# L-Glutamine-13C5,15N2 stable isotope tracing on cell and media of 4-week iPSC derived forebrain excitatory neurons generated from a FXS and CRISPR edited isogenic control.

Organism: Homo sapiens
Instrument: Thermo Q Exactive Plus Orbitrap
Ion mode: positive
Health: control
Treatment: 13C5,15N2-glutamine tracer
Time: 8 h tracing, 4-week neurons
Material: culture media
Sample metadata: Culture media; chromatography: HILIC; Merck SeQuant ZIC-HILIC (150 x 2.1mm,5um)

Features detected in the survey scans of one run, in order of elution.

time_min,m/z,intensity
10.45,323.145,2.4e5
10.45,340.081,8.9e4
10.45,303.921,4.5e4
10.45,195.088,3.8e4
10.45,310.098,3.2e4
10.47,238.038,9.7e4
10.47,180.904,4.2e4
10.47,195.113,3.5e4
10.47,133.101,3.1e4
10.49,217.950,5.4e4
10.49,142.098,4.7e4
10.49,76.040,3.8e4
10.49,201.160,3.7e4
10.49,127.123,3.5e4
10.49,144.928,3.1e4
10.52,206.152,8.4e4
10.52,191.180,4.8e4
10.52,184.133,4.4e4
10.52,84.064,4.0e4
10.52,114.105,3.4e4
10.52,279.102,3.3e4
10.52,178.159,2.9e4
10.54,188.176,2.5e5
10.54,123.067,6.6e4
10.54,172.112,3.8e4
10.57,203.150,4.7e5
10.57,428.275,1.7e5
10.57,242.999,5.0e4
10.57,168.113,4.7e4
10.59,657.124,7.5e4
10.59,330.073,5.3e4
10.59,257.153,5.1e4
10.59,389.345,4.0e4
10.59,215.103,3.7e4
10.59,193.109,3.5e4
10.59,285.181,3.2e4
10.61,248.077,8.2e4
10.61,308.588,7.4e4
10.61,212.106,6.0e4
10.61,102.067,5.5e4
10.61,150.091,4.0e4
10.61,150.027,3.5e4
10.61,211.108,3.0e4
10.64,136.064,1.6e5
10.64,280.169,1.4e5
10.64,651.114,5.4e4
10.64,270.148,5.3e4
10.64,277.103,4.9e4
10.64,132.056,3.9e4
10.64,209.154,3.3e4
10.66,670.079,8.1e4
10.66,262.051,5.7e4
10.66,662.138,3.6e4
10.66,160.116,3.4e4
10.66,123.117,3.1e4
10.69,640.159,2.1e5
10.69,641.157,1.9e5
10.69,624.191,1.6e5
10.69,309.166,1.1e5
10.69,676.094,7.0e4
10.69,484.117,5.8e4
10.69,164.107,4.4e4
10.69,310.216,3.4e4
10.71,617.168,6.4e5
10.71,635.142,4.5e5
10.71,307.083,2.3e5
10.71,622.184,2.2e5
10.71,638.151,1.7e5
10.71,623.194,1.6e5
10.71,309.592,1.6e5
10.71,310.090,1.1e5
10.71,669.079,9.6e4
10.71,671.076,9.3e4
10.71,212.087,6.6e4
10.71,675.092,5.7e4
10.71,126.128,5.3e4
10.71,111.075,4.8e4
10.71,328.296,4.8e4
10.71,107.071,4.4e4
10.71,281.164,4.2e4
10.71,658.123,4.2e4
10.71,185.184,3.7e4
10.71,105.034,3.5e4
10.74,249.072,2.3e5
10.74,674.095,6.3e4
10.74,108.056,3.8e4
10.74,143.118,3.7e4
10.74,209.190,3.4e4
10.74,312.099,3.3e4
10.76,263.087,1.3e5
10.76,271.054,6.2e4
10.76,215.094,4.8e4
10.76,254.175,4.1e4
10.76,150.103,3.7e4
10.76,206.190,3.6e4
10.76,174.149,3.1e4
10.78,164.128,1.3e5
10.78,245.077,7.8e4
10.78,149.082,7.6e4
10.78,186.149,4.8e4
